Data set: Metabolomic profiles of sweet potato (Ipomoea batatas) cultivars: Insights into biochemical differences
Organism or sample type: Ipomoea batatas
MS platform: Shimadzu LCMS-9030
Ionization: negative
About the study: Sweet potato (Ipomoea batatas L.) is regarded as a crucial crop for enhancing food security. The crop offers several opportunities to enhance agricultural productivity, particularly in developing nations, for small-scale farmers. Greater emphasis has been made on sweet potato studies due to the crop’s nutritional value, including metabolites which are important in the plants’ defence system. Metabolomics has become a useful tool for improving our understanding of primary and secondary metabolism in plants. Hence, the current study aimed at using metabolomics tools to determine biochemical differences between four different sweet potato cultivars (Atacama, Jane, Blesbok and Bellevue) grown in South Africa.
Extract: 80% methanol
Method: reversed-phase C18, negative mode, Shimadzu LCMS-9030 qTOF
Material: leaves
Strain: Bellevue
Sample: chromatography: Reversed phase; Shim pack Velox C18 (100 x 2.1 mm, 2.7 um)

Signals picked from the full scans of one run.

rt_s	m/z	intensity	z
455	445.1702	2.3e3	-
455	556.0365	2.1e3	-
455	447.7345	1.4e3	-
455	649.1986	9.8e2	-
455	582.2160	9.2e2	-
455	445.7281	3.6e3	-
455	445.8340	3.2e3	-
455	445.4320	2.1e3	-
455	555.9578	1.2e3	-
455	565.1948	1.2e3	-
455	556.0500	1.1e3	-
455	481.3750	1.2e3	-
455	545.2933	2.3e3	-
455	327.1832	1.5e3	-
456	445.8751	2.9e3	-
456	447.5448	1.7e3	-
456	606.0788	9.1e2	-
456	528.1597	2.9e3	1
456	565.1390	1.9e3	-
456	556.0921	1.6e3	-
456	555.5972	1.6e3	-
456	556.4629	1.2e3	-
456	460.2561	1.0e3	-
456	521.1626	9.9e2	-
456	642.3965	1.8e3	-
456	445.7439	1.6e3	-
456	555.2114	3.3e3	-
456	398.1331	3.1e3	-
456	581.2112	2.7e3	-
456	556.1159	1.7e3	-
456	555.8235	1.5e3	-
456	380.1617	1.5e3	-
456	555.5108	1.4e3	-
456	811.4998	9.8e2	-
456	556.2497	9.6e2	-
457	379.1589	3.5e3	-
457	459.2527	2.7e3	-
457	556.1725	2.3e3	-
457	279.2329	2.3e3	-
457	555.6051	1.8e3	-
457	400.1305	1.2e3	-
457	427.1645	1.2e3	-
457	643.4000	9.5e2	-
457	326.1880	3.7e3	-
457	445.1945	2.3e3	-
457	508.2773	1.8e3	-
457	399.1351	1.1e3	-
457	445.5480	2.1e3	-
457	600.1659	9.4e2	-
457	716.3751	1.5e3	-
458	556.4120	3.7e3	-
458	651.2479	2.7e3	1
458	949.4862	2.7e3	-
458	556.1507	2.1e3	-
458	555.5412	1.9e3	-
458	445.8068	2.5e3	-
458	555.7769	1.6e3	-
458	445.6359	1.1e3	-
458	447.7194	9.1e2	-
458	556.1267	3.3e3	-
458	624.2758	2.2e3	-
458	445.5097	1.9e3	-
458	408.1617	1.2e3	-
458	423.2443	1.1e3	-
458	927.5023	2.0e3	1
458	556.2339	1.5e3	-
458	592.2339	1.2e3	-
458	557.0736	1.1e3	-
458	481.5326	1.0e3	-
459	555.6568	1.8e3	-
459	556.4944	1.2e3	-
459	715.3719	3.1e3	-
459	559.2927	1.9e3	-
459	555.4511	3.8e3	-
459	556.1139	2.8e3	-
459	963.5247	1.5e3	1
459	550.2490	1.2e3	-
459	556.4295	3.5e3	-
459	555.9928	2.6e3	-
459	482.3842	2.4e3	-
459	556.8403	1.8e3	3
459	134.8943	1.6e3	-
459	691.2611	1.0e3	-
459	445.6508	9.9e2	-
460	950.4883	1.2e3	-
460	446.4218	1.1e3	-
460	855.4840	9.4e2	-
460	556.1772	2.3e3	-
460	556.4495	1.6e3	-
460	555.7412	1.5e3	-
460	555.8040	9.8e2	-
461	555.8686	1.7e3	-
461	446.7761	1.2e3	-
461	445.5453	1.8e3	3
461	278.1514	1.1e3	-
461	481.4844	9.8e2	-
461	445.5764	2.3e3	-
461	445.9499	1.7e3	-
461	555.5341	1.1e3	-
461	484.8199	1.1e3	-
